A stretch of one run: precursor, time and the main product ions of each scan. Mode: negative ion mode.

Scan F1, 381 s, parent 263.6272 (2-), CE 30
m/z (Th)	height
57.667	27
74.023	725
90.848	38
96.959	164
142.628	28
166.588	32
200.065	42
200.082	43
263.627	999
453.231	350
512.888	31

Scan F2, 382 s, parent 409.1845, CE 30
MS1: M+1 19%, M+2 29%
m/z (Th)	height
158.092	565
200.990	73
227.235	63
329.183	999
353.790	59
394.329	49

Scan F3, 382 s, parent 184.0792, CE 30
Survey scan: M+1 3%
m/z (Th)	height
56.530	938
68.504	868
71.220	999
83.730	809
121.834	956
142.650	920

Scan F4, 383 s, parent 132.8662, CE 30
m/z (Th)	height
130.355	10
132.866	999

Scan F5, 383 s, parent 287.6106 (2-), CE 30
m/z (Th)	height
55.597	12
59.357	13
67.717	11
72.025	14
91.555	12
96.958	352
287.611	999
461.979	17
478.261	171
479.264	15

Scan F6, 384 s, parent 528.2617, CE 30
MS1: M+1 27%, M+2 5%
m/z (Th)	height
61.987	20
74.023	208
96.958	137
197.124	44
404.313	21
448.305	999
528.261	859

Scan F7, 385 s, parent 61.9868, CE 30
m/z (Th)	height
61.987	999

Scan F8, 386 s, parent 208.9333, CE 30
m/z (Th)	height
71.151	591
76.331	660
162.961	657
183.098	729
201.576	999

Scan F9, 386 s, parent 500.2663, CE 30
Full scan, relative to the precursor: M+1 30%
m/z (Th)	height
55.585	29
55.587	13
69.799	10
134.867	12
464.300	39
500.267	999

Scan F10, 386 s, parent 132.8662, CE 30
m/z (Th)	height
76.388	11
130.848	9
132.866	999

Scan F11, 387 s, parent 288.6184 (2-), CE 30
m/z (Th)	height
55.927	8
56.862	8
57.203	7
64.457	7
72.153	9
96.958	101
98.219	7
199.572	27
232.924	14
240.852	8
288.618	999
480.277	47
500.291	8
561.998	8

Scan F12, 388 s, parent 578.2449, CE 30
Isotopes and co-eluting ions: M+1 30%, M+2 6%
m/z (Th)	height
152.994	39
491.307	15
498.287	999
578.244	12

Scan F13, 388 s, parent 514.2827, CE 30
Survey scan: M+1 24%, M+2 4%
m/z (Th)	height
57.142	28
153.100	7
514.282	999

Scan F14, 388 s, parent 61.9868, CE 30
m/z (Th)	height
61.987	999

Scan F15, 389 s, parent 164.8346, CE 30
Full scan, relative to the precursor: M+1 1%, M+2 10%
m/z (Th)	height
55.073	17
121.028	270
164.835	999

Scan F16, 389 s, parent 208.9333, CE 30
m/z (Th)	height
56.635	999
66.572	993

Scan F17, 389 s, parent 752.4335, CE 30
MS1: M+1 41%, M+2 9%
m/z (Th)	height
98.059	29
113.070	194
147.043	77
164.070	94
195.113	261
197.129	44
212.139	335
217.133	144
261.123	117
314.187	31
358.176	225
457.246	31
708.436	82
752.433	999

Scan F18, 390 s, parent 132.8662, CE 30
m/z (Th)	height
53.039	9
80.039	8
132.866	999

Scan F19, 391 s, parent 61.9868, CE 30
m/z (Th)	height
61.987	999

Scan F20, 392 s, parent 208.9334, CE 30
m/z (Th)	height
59.548	492
63.208	469
83.595	552
89.675	502
95.841	490
172.957	853
201.576	999

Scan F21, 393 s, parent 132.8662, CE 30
m/z (Th)	height
54.993	10
61.917	10
132.866	999

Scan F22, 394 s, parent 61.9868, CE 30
m/z (Th)	height
61.987	999

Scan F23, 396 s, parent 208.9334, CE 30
m/z (Th)	height
60.085	796
64.036	929
76.954	879
77.040	899
78.978	859
98.853	879
118.839	869
125.165	798
137.058	841
154.945	999
175.060	997
178.065	811
202.971	847
205.173	939

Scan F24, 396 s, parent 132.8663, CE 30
m/z (Th)	height
66.922	9
94.108	11
132.866	999

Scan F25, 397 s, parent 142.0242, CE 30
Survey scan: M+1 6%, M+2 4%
m/z (Th)	height
58.350	886
60.779	868
62.498	825
72.503	999
86.465	936

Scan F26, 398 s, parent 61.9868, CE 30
m/z (Th)	height
61.987	999

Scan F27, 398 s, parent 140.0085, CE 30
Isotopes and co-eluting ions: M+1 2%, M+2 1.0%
m/z (Th)	height
70.813	87
73.354	103
74.367	79
79.876	81
85.310	77
86.435	82
97.003	999
97.701	82
127.413	88

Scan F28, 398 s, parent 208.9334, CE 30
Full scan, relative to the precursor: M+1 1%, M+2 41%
m/z (Th)	height
75.459	426
78.918	435
79.114	536
201.574	999

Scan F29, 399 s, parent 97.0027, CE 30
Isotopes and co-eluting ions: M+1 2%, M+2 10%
m/z (Th)	height
66.530	199
78.958	512
97.003	999

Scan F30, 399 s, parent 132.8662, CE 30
m/z (Th)	height
68.052	9
111.851	9
122.946	9
132.866	999

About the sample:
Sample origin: Homo sapiens
Mass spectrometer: Thermo Q Exactive Plus Orbitrap
Preparation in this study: 20 uL jejunum supernatant, biphasic liquid-liquid extraction; HILIC and CSH LC-MS/MS in positive and negative modes on Q Exactive Plus; MS-DIAL processing.
Run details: time: time point 18; material: jejunum lumen supernatant; method: HILIC, negative mode; factor: Time point 18
Dataset: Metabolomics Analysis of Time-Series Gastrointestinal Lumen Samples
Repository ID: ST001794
